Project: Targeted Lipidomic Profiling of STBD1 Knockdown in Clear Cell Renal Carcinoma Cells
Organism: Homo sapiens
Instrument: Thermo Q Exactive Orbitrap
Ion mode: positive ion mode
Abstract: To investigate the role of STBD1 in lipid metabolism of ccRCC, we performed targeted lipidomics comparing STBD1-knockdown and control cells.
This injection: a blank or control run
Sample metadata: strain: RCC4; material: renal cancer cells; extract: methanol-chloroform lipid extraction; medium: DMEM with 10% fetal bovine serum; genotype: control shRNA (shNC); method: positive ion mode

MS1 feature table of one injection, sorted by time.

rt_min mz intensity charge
16.21 930.760 3.5e5 -
16.21 955.772 2.8e5 1
16.21 945.731 1.3e5 -
16.21 886.786 7.8e4 -
16.21 920.720 3.9e4 -
16.21 940.833 3.1e4 -
16.21 419.315 2.4e4 -
16.26 297.242 3.5e5 -
16.26 279.232 3.3e5 -
16.26 271.227 1.8e5 -
16.26 230.248 1.4e5 -
16.26 751.562 1.3e5 -
16.29 552.506 3.8e5 -
16.29 870.832 3.2e5 -
16.29 299.258 3.1e5 -
16.29 341.305 2.2e5 -
16.29 496.421 1.5e5 -
16.31 664.457 3.0e5 -
16.31 395.405 2.4e5 -
16.31 551.504 2.4e5 -
16.31 976.833 1.6e5 -
16.31 290.269 1.5e5 -
16.31 253.216 1.3e5 -
16.34 895.715 2.1e5 -
16.34 526.432 1.7e5 -
16.37 906.760 3.9e5 -
16.37 288.922 1.1e5 -
16.37 921.732 9.4e4 -
16.37 239.225 5.5e4 -
16.39 437.194 7.5e4 -
16.39 790.806 6.9e4 -
16.39 977.835 6.2e4 -
16.39 970.882 6.0e4 -
16.39 685.436 4.2e4 -
16.39 661.074 4.0e4 -
16.39 217.195 3.1e4 -
16.39 513.419 2.3e4 -
16.39 297.206 2.0e4 -
16.42 785.700 1.2e5 -
16.42 352.897 5.9e4 -
